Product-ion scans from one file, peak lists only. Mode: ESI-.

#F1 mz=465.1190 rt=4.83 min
mz: 465.1189 | abundance: 100

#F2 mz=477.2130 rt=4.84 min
mz: 477.2130 | abundance: 100

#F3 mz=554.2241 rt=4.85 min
mz: 554.2243 | abundance: 100

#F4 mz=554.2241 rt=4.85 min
mz: 491.2283 | abundance: 5
mz: 202.0788 | abundance: 8
mz: 61.9885 | abundance: 100

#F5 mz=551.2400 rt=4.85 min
mz: 551.2401 | abundance: 100

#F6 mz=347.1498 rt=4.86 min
mz: 347.1495 | abundance: 100

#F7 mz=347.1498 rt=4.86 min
mz: 347.1469 | abundance: 100
mz: 329.1366 | abundance: 21
mz: 285.1470 | abundance: 6
mz: 165.0543 | abundance: 11
mz: 137.0597 | abundance: 6

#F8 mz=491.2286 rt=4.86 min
mz: 491.2286 | abundance: 100

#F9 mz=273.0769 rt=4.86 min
mz: 273.0769 | abundance: 100

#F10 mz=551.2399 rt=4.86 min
mz: 551.2375 | abundance: 16
mz: 482.1668 | abundance: 33
mz: 438.1774 | abundance: 100
mz: 352.1169 | abundance: 36
mz: 262.0946 | abundance: 17
mz: 261.0868 | abundance: 43
mz: 260.0792 | abundance: 17
mz: 202.0788 | abundance: 13
mz: 202.0511 | abundance: 39
mz: 188.0343 | abundance: 19
mz: 177.0913 | abundance: 15
mz: 176.0344 | abundance: 49
mz: 175.0756 | abundance: 32

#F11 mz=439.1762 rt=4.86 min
mz: 439.1798 | abundance: 100
mz: 395.1826 | abundance: 28
mz: 370.1249 | abundance: 51
mz: 369.1212 | abundance: 12
mz: 351.1964 | abundance: 45
mz: 301.0549 | abundance: 26
mz: 300.0517 | abundance: 18
mz: 202.0788 | abundance: 13
mz: 61.9884 | abundance: 12

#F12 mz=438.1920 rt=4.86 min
mz: 438.1921 | abundance: 100

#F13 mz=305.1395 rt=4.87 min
mz: 305.1395 | abundance: 100
mz: 301.1447 | abundance: 4

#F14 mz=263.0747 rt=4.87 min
mz: 263.0747 | abundance: 100

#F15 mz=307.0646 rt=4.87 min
mz: 307.0646 | abundance: 100

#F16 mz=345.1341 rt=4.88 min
mz: 345.1340 | abundance: 100

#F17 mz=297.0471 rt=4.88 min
mz: 297.0473 | abundance: 100
mz: 202.0788 | abundance: 15
mz: 149.0096 | abundance: 9

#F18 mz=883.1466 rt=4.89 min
mz: 427.9704 | abundance: 2
mz: 426.9674 | abundance: 100
mz: 406.9608 | abundance: 22
mz: 386.9547 | abundance: 6
mz: 366.9488 | abundance: 1
mz: 292.9825 | abundance: 2
mz: 282.9810 | abundance: 2
mz: 254.9860 | abundance: 2
mz: 216.9893 | abundance: 1
mz: 202.0788 | abundance: 2

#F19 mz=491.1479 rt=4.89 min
mz: 491.1479 | abundance: 100
mz: 202.0788 | abundance: 13

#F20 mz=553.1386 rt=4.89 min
mz: 202.0788 | abundance: 7
mz: 96.9602 | abundance: 100

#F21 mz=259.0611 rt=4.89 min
mz: 259.0611 | abundance: 100

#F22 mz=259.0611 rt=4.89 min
mz: 259.0612 | abundance: 100

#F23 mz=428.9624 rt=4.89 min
mz: 428.9624 | abundance: 4
mz: 426.9677 | abundance: 100

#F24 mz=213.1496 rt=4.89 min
mz: 213.1496 | abundance: 100

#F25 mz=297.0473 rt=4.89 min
mz: 297.0472 | abundance: 100

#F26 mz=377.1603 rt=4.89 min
mz: 377.1604 | abundance: 100

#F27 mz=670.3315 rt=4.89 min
mz: 670.3315 | abundance: 41
mz: 669.3284 | abundance: 100

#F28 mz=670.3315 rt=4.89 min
mz: 670.3328 | abundance: 6
mz: 215.1291 | abundance: 100
mz: 214.1532 | abundance: 17
mz: 213.1498 | abundance: 37
mz: 202.0788 | abundance: 2
mz: 197.1184 | abundance: 2
mz: 171.1391 | abundance: 20
mz: 169.1603 | abundance: 1

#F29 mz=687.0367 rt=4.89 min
mz: 687.0366 | abundance: 100

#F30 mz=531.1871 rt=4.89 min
mz: 531.1867 | abundance: 100
mz: 530.1789 | abundance: 22
